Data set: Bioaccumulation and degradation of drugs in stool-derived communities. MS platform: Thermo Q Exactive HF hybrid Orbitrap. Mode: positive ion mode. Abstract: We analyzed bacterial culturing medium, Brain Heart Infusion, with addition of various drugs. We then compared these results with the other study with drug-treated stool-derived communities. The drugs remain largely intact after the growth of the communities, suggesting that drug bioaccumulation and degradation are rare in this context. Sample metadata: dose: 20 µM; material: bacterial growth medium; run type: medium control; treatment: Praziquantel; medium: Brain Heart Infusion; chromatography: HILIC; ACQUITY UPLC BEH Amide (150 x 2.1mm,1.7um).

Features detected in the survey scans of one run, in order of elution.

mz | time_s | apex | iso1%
116.1072 | 20 | 4.8e6 | -
285.8936 | 20 | 4.1e6 | -
72.0813 | 20 | 3.3e6 | -
142.9620 | 20 | 3.2e6 | 14
464.7227 | 20 | 3.0e6 | 11
115.1232 | 20 | 2.7e6 | -
140.9618 | 20 | 2.3e6 | -
142.9591 | 20 | 2.1e6 | -
233.9149 | 20 | 2.0e6 | -
111.9686 | 20 | 2.0e6 | -
144.1383 | 20 | 1.9e6 | -
88.0761 | 20 | 1.5e6 | -
313.1437 | 20 | 1.5e6 | -
145.9543 | 20 | 1.5e6 | -
366.7982 | 20 | 1.4e6 | -
96.0811 | 20 | 1.4e6 | -
286.8915 | 20 | 1.3e6 | -
116.9721 | 20 | 1.3e6 | -
100.9324 | 20 | 1.0e6 | -
212.0741 | 20 | 9.2e5 | -
259.8941 | 20 | 9.1e5 | -
291.8846 | 20 | 8.7e5 | -
462.7271 | 20 | 8.1e5 | -
314.8497 | 20 | 8.0e5 | -
137.1074 | 20 | 7.8e5 | -
141.9651 | 20 | 7.1e5 | -
368.7934 | 20 | 6.6e5 | -
114.9643 | 20 | 6.6e5 | -
141.9521 | 20 | 6.5e5 | -
130.0976 | 20 | 6.4e5 | -
147.9775 | 20 | 6.3e5 | -
129.1023 | 20 | 6.0e5 | -
112.9561 | 20 | 5.7e5 | -
96.9615 | 20 | 5.6e5 | -
114.9565 | 20 | 5.1e5 | -
131.9299 | 20 | 5.1e5 | -
141.9285 | 20 | 4.2e5 | -
400.8218 | 20 | 4.1e5 | -
300.8975 | 20 | 3.8e5 | -
112.0759 | 20 | 3.6e5 | -
354.7689 | 20 | 3.3e5 | -
143.9591 | 21 | 3.2e6 | -
118.0653 | 21 | 3.0e6 | -
336.8027 | 21 | 2.9e6 | -
326.9202 | 21 | 2.7e6 | -
223.9884 | 21 | 2.3e6 | -
181.9883 | 21 | 2.2e6 | -
364.7974 | 21 | 1.7e6 | -
505.7491 | 21 | 1.6e6 | -
405.8242 | 21 | 1.6e6 | -
157.9739 | 21 | 1.6e6 | -
72.9376 | 21 | 1.4e6 | -
161.9697 | 21 | 1.2e6 | -
145.9792 | 21 | 1.1e6 | -
128.9509 | 21 | 1.1e6 | -
142.9912 | 21 | 1.1e6 | -
332.9108 | 21 | 8.4e5 | -
95.9738 | 21 | 8.3e5 | -
107.5175 | 21 | 7.9e5 | -
130.9665 | 21 | 6.4e5 | -
334.8074 | 21 | 6.2e5 | -
209.9461 | 21 | 5.9e5 | -
98.9617 | 21 | 5.7e5 | -
70.0656 | 21 | 5.5e5 | -
210.0585 | 21 | 5.2e5 | -
163.9650 | 21 | 4.8e5 | -
177.9798 | 21 | 4.1e5 | -
197.0009 | 21 | 3.9e5 | -
96.9722 | 21 | 3.7e5 | -
185.9833 | 21 | 3.7e5 | -
147.0135 | 21 | 3.7e5 | -
98.9695 | 21 | 3.5e5 | -
118.9675 | 21 | 3.5e5 | -
140.9958 | 21 | 2.7e6 | -
166.0975 | 21 | 1.5e6 | -
180.1595 | 21 | 1.3e6 | -
129.9587 | 21 | 6.7e5 | -
89.0601 | 21 | 5.6e5 | -
125.9723 | 21 | 5.2e5 | -
377.8292 | 21 | 4.4e5 | -
400.8454 | 21 | 3.9e5 | -
304.9165 | 21 | 3.4e5 | -
692.3454 | 21 | 1.4e6 | 43
708.5118 | 21 | 1.2e6 | 52
536.1655 | 21 | 9.8e5 | 50
107.0706 | 21 | 8.4e5 | -
355.8764 | 21 | 6.8e5 | -
158.1540 | 21 | 5.4e5 | -
90.0553 | 22 | 2.5e6 | -
680.4807 | 22 | 1.2e6 | 45
112.0182 | 22 | 1.1e6 | -
475.3106 | 22 | 8.7e5 | -
663.4535 | 22 | 8.5e5 | 49
433.8194 | 22 | 6.6e5 | -
279.1591 | 22 | 4.9e5 | -
207.1242 | 22 | 4.8e5 | -
419.3153 | 22 | 4.1e5 | -
654.3321 | 22 | 3.7e5 | -
124.0871 | 22 | 3.1e6 | -
488.1939 | 22 | 1.6e6 | -
125.0711 | 22 | 1.6e6 | -
188.9786 | 22 | 9.3e5 | -
490.1915 | 22 | 8.5e5 | -
201.9910 | 22 | 6.8e5 | -
137.0001 | 22 | 6.4e5 | -
96.3100 | 22 | 5.7e5 | -
195.1227 | 22 | 3.4e5 | -
614.4638 | 23 | 2.2e6 | -
605.3920 | 23 | 1.9e6 | 38
358.2014 | 23 | 1.3e6 | -
205.1436 | 23 | 1.3e6 | -
477.3651 | 23 | 9.0e5 | -
325.2010 | 23 | 4.9e5 | -
374.2538 | 23 | 4.6e5 | -
630.4591 | 23 | 3.8e5 | -
338.3419 | 23 | 2.4e6 | 27
87.0445 | 23 | 1.6e6 | -
367.2303 | 23 | 1.4e6 | -
207.1380 | 23 | 1.0e6 | -
460.3105 | 23 | 7.7e5 | -
602.4269 | 23 | 6.9e5 | -
384.3473 | 23 | 6.4e5 | -
585.4008 | 23 | 5.9e5 | -
230.1752 | 23 | 4.7e5 | -
181.0145 | 23 | 3.5e5 | -
600.1920 | 23 | 2.8e6 | 31
179.1543 | 23 | 2.8e6 | -
559.1656 | 23 | 2.7e6 | 30
213.1387 | 23 | 2.0e6 | -
226.0121 | 23 | 1.2e6 | -
220.1697 | 23 | 1.1e6 | -
380.3373 | 23 | 8.6e5 | -
239.1278 | 23 | 8.6e5 | -
165.1386 | 23 | 7.7e5 | -
393.2201 | 23 | 6.7e5 | -
188.1281 | 23 | 5.5e5 | -
183.1017 | 23 | 5.4e5 | -
224.1493 | 23 | 3.9e5 | -
172.9564 | 24 | 4.8e6 | -
224.0117 | 24 | 2.3e6 | -
359.3155 | 24 | 2.3e6 | 26
130.0500 | 24 | 2.0e6 | -
454.2618 | 24 | 1.9e6 | -
250.1649 | 24 | 1.7e6 | -
369.2457 | 24 | 1.7e6 | -
248.1476 | 24 | 1.6e6 | 25
592.3900 | 24 | 1.5e6 | -
500.2671 | 24 | 1.4e6 | -
174.9533 | 24 | 1.3e6 | -
472.2359 | 24 | 1.2e6 | -
213.9830 | 24 | 1.2e6 | -
147.1128 | 24 | 1.1e6 | -
169.9773 | 24 | 9.1e5 | -
178.1227 | 24 | 8.9e5 | -
175.1190 | 24 | 8.7e5 | -
182.9776 | 24 | 8.0e5 | -
217.1071 | 24 | 7.9e5 | -
341.9237 | 24 | 6.0e5 | -
228.0074 | 24 | 5.8e5 | -
222.1853 | 24 | 4.7e6 | 15
331.2844 | 24 | 4.0e6 | 20
355.2844 | 24 | 3.2e6 | -
531.1341 | 24 | 3.1e6 | 26
373.2950 | 24 | 2.7e6 | -
234.1322 | 24 | 2.7e6 | -
572.1606 | 24 | 2.6e6 | 27
395.2772 | 24 | 2.1e6 | -
426.2302 | 24 | 1.8e6 | -
135.0918 | 24 | 1.6e6 | -
110.0651 | 24 | 1.6e6 | -
64.0163 | 24 | 9.7e5 | -
164.1071 | 24 | 8.3e5 | -
151.1231 | 24 | 8.2e5 | -
188.0005 | 24 | 7.6e5 | -
376.3420 | 24 | 7.1e5 | -
401.2408 | 24 | 6.9e5 | -
148.0605 | 24 | 5.5e5 | -
262.0742 | 24 | 5.4e5 | -
474.2364 | 24 | 5.1e5 | -
183.9849 | 24 | 4.8e5 | -
239.2373 | 24 | 3.9e5 | -
327.2533 | 25 | 4.2e6 | -
119.0857 | 25 | 3.8e6 | -
345.2642 | 25 | 2.6e6 | -
311.1852 | 25 | 1.5e6 | -
348.3107 | 25 | 1.4e6 | -
224.1128 | 25 | 1.1e6 | -
91.0546 | 25 | 9.4e5 | -
135.0806 | 25 | 9.2e5 | -
229.1337 | 25 | 9.1e5 | -
228.1959 | 25 | 7.9e5 | -
150.0914 | 25 | 6.5e5 | -
351.1470 | 25 | 4.3e6 | -
124.0870 | 25 | 2.7e6 | -
454.1424 | 25 | 2.3e6 | -
149.1173 | 25 | 2.3e6 | -
78.5491 | 25 | 1.6e6 | -
73.0653 | 25 | 1.2e6 | -
473.2649 | 25 | 9.1e5 | -
218.1178 | 25 | 8.8e5 | -
